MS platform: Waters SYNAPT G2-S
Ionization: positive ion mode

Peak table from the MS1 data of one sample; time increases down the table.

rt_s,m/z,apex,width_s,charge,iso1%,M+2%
618,97.961,6.4e2,6,-,-,-
618,246.077,8.1e2,4,-,-,-
618,150.019,1.2e3,3,-,-,-
618,281.098,8.6e2,7,-,-,-
618,239.085,7.6e2,19,-,-,-
619,245.074,6.3e3,4,-,-,-
619,149.016,1.2e4,3,-,-,-
619,121.021,1.2e3,3,1,14,-
620,163.032,1.7e3,4,-,-,-
621,172.163,9.2e2,4,1,18,-
621,372.027,6.2e2,4,-,-,-
622,267.154,7.1e2,5,-,-,-
622,209.148,7.2e2,9,-,-,-
623,299.180,7.3e2,3,-,-,-
623,171.131,6.8e2,3,-,-,-
623,269.169,8.0e2,3,-,-,-
624,249.180,7.4e2,6,-,-,-
625,350.987,2.1e3,7,-,-,-
625,98.976,3.0e3,6,-,-,-
625,174.985,2.7e3,6,-,-,-
625,348.990,2.6e3,6,-,-,-
625,250.996,2.0e3,6,1,10,59
625,785.303,1.8e3,7,1,35,18
625,460.200,1.5e3,6,1,27,-
625,329.005,1.2e3,6,-,-,-
625,327.007,9.3e2,6,-,-,-
628,476.175,1.1e3,5,-,-,-
628,769.328,1.0e3,7,1,49,22
628,645.918,8.7e2,1,-,-,-
628,176.982,8.1e2,6,-,-,-
629,141.976,6.6e2,37,-,-,-
629,601.388,1.1e3,4,1,46,-
630,579.876,6.8e2,4,-,-,-
632,350.254,2.2e3,17,1,34,-
632,252.119,1.3e3,3,1,21,-
632,667.430,1.0e3,3,2,83,-
634,623.402,2.1e3,4,1,36,-
634,645.417,1.8e3,3,2,61,-
634,601.389,2.1e3,4,2,63,-
634,278.095,4.0e3,5,-,-,-
634,623.904,1.4e3,3,1,15,-
634,101.993,6.1e2,3,-,-,-
635,214.121,3.3e3,4,1,26,-
635,269.098,6.3e2,4,1,28,-
635,579.372,2.0e3,4,2,73,-
636,316.283,7.0e2,4,-,-,-
636,579.375,1.9e3,2,1,35,-
637,535.345,2.3e3,4,2,43,-
637,557.359,2.0e3,4,2,57,-
637,526.831,6.9e2,3,2,50,-
637,349.105,6.5e2,2,-,-,-
637,507.207,7.5e2,5,1,34,-
637,285.201,1.1e3,3,-,-,-
637,513.333,9.8e2,6,-,-,-
637,325.211,9.3e2,9,-,-,-
638,523.182,1.1e3,4,1,33,-
638,272.292,8.1e2,4,-,-,-
639,397.164,6.5e2,9,-,-,-
639,194.112,6.4e2,4,-,-,-
639,329.229,1.6e3,4,1,21,-
639,491.316,7.1e2,2,2,40,-
639,338.341,1.8e3,67,-,-,-
640,409.286,1.3e3,5,-,-,-
641,374.328,9.9e2,4,1,27,-
642,268.260,1.0e3,6,1,29,-
642,191.136,1.0e3,4,-,-,-
643,304.298,4.0e3,4,-,-,-
644,316.319,7.8e2,3,-,-,-
644,393.311,6.7e2,6,1,41,-
644,258.275,1.5e3,5,1,22,-
645,305.301,7.9e2,4,-,-,-
646,272.291,1.1e3,4,-,-,-
647,209.184,1.8e3,7,-,-,-
648,213.179,7.4e2,3,-,-,-
650,377.168,9.2e2,4,1,42,-
650,239.157,8.9e2,4,-,-,-
650,118.057,6.4e2,3,-,-,-
652,364.076,1.0e3,4,-,-,-
652,113.956,8.9e2,5,-,-,-
652,241.173,1.3e3,3,-,-,-
653,301.176,1.1e3,4,-,-,-
653,285.201,3.5e3,4,1,18,-
654,307.246,7.9e2,2,-,-,-
654,293.206,1.6e3,7,1,33,-
655,135.109,6.7e2,9,-,-,-
656,354.035,9.0e2,5,-,-,-
656,191.173,7.3e2,9,-,-,-
656,337.235,2.3e3,7,1,24,-
656,353.210,1.4e3,4,1,20,-
658,191.137,7.5e2,3,-,-,-
658,285.092,1.6e3,6,1,20,-
659,309.182,6.2e2,7,-,-,-
659,523.203,8.5e2,7,-,-,-
659,507.229,7.0e2,7,-,-,-
660,186.179,3.0e3,4,1,14,-
661,149.052,7.4e3,3,1,14,-
661,353.079,4.2e3,4,1,19,10
661,395.208,1.2e3,4,1,17,-
661,337.104,3.6e4,4,1,17,2
662,435.204,3.0e3,5,1,24,-
